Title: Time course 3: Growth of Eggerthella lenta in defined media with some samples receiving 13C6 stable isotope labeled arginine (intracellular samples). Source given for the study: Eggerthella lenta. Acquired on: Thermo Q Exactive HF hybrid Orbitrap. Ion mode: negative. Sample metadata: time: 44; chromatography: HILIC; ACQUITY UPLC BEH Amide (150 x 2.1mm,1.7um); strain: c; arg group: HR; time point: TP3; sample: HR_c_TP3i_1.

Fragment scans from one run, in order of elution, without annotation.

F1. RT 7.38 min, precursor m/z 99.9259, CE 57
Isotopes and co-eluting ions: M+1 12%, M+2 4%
++++ (>50%): [99.926]
+ (<4%): [99.948]

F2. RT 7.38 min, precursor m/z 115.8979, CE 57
++++ (>50%): [99.926]
++ (4-15%): [98.025 / 73.030]
+ (<4%): [84.030]

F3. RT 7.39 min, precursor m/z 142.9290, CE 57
++++ (>50%): [113.926]
+++ (15-50%): [99.926 / 97.931]
++ (4-15%): [139.952 / 114.934]

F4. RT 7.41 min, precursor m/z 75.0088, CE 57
++++ (>50%): [75.009]

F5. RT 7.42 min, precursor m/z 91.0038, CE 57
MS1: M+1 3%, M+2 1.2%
++++ (>50%): [71.778 / 70.228 / 65.714 / 59.088 / 52.335 / 50.648]

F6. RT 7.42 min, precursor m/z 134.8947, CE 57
++++ (>50%): [134.895]
+++ (15-50%): [99.926]
+ (<4%): [100.926]

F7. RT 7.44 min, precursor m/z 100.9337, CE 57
++++ (>50%): [99.926]
++ (4-15%): [100.934 / 100.926]
+ (<4%): [99.904]

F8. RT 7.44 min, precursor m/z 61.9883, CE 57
++++ (>50%): [61.988]

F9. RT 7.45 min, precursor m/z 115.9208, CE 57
++++ (>50%): [99.926]
+++ (15-50%): [115.921]
++ (4-15%): [98.025 / 73.030]
+ (<4%): [72.045]

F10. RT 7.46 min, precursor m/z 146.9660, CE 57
++++ (>50%): [61.988]
+++ (15-50%): [123.946 / 117.919 / 102.949]
++ (4-15%): [127.022 / 115.921 / 101.923 / 90.934 / 87.925 / 73.002]

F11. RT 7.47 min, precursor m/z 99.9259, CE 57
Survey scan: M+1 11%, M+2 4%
++++ (>50%): [99.926]
+ (<4%): [99.904]

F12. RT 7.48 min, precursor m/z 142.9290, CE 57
++++ (>50%): [113.926]
+++ (15-50%): [99.926]
++ (4-15%): [97.932 / 58.926]

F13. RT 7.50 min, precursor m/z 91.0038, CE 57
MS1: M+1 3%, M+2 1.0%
++++ (>50%): [84.362 / 69.445 / 68.548 / 60.119 / 57.338 / 55.565]

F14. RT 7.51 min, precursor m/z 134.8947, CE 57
++++ (>50%): [134.895]
+++ (15-50%): [99.926]
+ (<4%): [100.926]

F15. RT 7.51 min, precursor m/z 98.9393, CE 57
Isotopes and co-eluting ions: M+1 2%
++++ (>50%): [96.976]

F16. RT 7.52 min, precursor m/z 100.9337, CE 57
++++ (>50%): [99.926]
++ (4-15%): [100.934 / 100.926]
+ (<4%): [99.947]

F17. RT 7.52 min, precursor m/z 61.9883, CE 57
++++ (>50%): [61.988]

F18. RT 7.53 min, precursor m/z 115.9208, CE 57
++++ (>50%): [99.926]
+++ (15-50%): [115.921]
++ (4-15%): [73.030]
+ (<4%): [104.904 / 98.025]

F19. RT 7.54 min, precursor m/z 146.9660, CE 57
++++ (>50%): [61.988]
+++ (15-50%): [117.919]
++ (4-15%): [123.946 / 102.948 / 90.934 / 87.925]

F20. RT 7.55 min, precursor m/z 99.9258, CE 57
++++ (>50%): [99.926]

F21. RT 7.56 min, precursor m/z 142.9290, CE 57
++++ (>50%): [113.926]
+++ (15-50%): [99.926]
++ (4-15%): [118.427 / 113.784 / 94.345 / 87.372 / 73.214]

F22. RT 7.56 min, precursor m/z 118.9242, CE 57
++++ (>50%): [118.925]
+++ (15-50%): [101.924]
++ (4-15%): [99.926 / 73.030]
+ (<4%): [61.988]

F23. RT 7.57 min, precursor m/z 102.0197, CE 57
++++ (>50%): [102.020 / 99.926]

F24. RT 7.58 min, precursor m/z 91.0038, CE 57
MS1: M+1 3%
++++ (>50%): [87.054 / 81.910 / 79.107 / 79.074 / 75.091 / 64.883 / 57.970]

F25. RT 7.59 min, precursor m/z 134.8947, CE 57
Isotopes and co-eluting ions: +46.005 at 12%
++++ (>50%): [134.895]
+++ (15-50%): [99.926]
+ (<4%): [84.941]

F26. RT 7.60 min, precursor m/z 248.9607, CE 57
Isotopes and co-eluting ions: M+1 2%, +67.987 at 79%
++++ (>50%): [112.986]
+ (<4%): [218.704 / 181.835 / 136.667 / 115.174 / 111.317 / 72.594]

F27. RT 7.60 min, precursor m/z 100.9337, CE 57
++++ (>50%): [99.926]
++ (4-15%): [100.926]
+ (<4%): [100.934]

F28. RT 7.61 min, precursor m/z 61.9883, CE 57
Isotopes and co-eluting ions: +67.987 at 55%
++++ (>50%): [61.988]

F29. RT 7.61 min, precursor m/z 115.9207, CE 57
++++ (>50%): [115.921 / 99.926]
+++ (15-50%): [98.024 / 73.029]
++ (4-15%): [104.914 / 57.928]

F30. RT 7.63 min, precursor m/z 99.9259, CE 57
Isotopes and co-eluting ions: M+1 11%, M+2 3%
++++ (>50%): [99.926]
+ (<4%): [99.905]

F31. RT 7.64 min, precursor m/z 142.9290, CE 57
++++ (>50%): [113.926]
+++ (15-50%): [90.409 / 78.778 / 53.626]
++ (4-15%): [112.131 / 105.423 / 104.118 / 82.512]

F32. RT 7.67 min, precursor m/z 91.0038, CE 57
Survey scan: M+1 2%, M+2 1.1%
++++ (>50%): [87.361 / 59.199 / 55.855 / 54.590 / 51.913]

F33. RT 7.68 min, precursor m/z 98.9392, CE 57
++++ (>50%): [68.135]

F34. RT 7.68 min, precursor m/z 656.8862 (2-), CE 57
++++ (>50%): [112.986]
+++ (15-50%): [316.948 / 248.961]
++ (4-15%): [452.925 / 384.938 / 180.974]
+ (<4%): [1228.274 / 1044.306 / 172.321 / 101.524 / 95.942]

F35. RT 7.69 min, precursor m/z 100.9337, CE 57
++++ (>50%): [100.934]
+++ (15-50%): [75.872]

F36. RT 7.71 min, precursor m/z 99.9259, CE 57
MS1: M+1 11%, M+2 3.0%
++++ (>50%): [99.926]

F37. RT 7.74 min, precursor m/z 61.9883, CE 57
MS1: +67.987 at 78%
++++ (>50%): [61.988]

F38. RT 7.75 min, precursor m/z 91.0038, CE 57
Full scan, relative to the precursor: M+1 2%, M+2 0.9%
++++ (>50%): [84.024 / 83.118 / 80.078 / 80.050 / 63.037 / 59.913 / 56.981 / 56.903 / 53.923 / 52.062]

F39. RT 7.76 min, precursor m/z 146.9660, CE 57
++++ (>50%): [61.988]
++ (4-15%): [123.946 / 117.919 / 102.949]
+ (<4%): [103.920 / 87.925]

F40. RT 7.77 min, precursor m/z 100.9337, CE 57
++++ (>50%): [100.934]
+++ (15-50%): [74.915]

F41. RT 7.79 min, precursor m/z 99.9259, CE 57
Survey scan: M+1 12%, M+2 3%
++++ (>50%): [99.926]
+ (<4%): [83.977]

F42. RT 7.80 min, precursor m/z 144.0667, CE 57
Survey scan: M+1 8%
++++ (>50%): [115.921]
++ (4-15%): [116.928 / 99.926]
+ (<4%): [144.066 / 132.923 / 115.896]

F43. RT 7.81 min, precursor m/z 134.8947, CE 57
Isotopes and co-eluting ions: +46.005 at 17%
++++ (>50%): [134.895]
+++ (15-50%): [99.926]
+ (<4%): [80.479 / 50.864]

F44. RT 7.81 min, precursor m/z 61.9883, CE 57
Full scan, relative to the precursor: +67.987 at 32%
++++ (>50%): [61.988]

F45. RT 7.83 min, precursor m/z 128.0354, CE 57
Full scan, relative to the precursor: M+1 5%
++++ (>50%): [128.035]
+ (<4%): [84.192]

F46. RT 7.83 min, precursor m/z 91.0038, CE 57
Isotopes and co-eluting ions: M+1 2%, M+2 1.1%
++++ (>50%): [87.974 / 71.980 / 67.044 / 63.992 / 56.066 / 55.051 / 54.924]

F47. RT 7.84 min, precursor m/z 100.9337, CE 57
++++ (>50%): [99.926]
++ (4-15%): [100.926]
+ (<4%): [100.934 / 99.905]

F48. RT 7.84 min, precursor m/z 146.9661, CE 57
++++ (>50%): [61.988]
+ (<4%): [123.946 / 117.919 / 102.949 / 87.926]

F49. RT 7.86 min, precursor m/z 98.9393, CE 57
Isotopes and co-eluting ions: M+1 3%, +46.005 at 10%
++++ (>50%): [82.954 / 78.966 / 77.976]

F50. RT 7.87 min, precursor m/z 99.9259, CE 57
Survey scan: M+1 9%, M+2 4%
++++ (>50%): [99.926]

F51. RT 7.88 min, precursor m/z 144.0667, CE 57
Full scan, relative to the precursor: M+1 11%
++++ (>50%): [115.921]
+++ (15-50%): [99.926]
++ (4-15%): [116.928]
+ (<4%): [144.067 / 115.946 / 115.900]
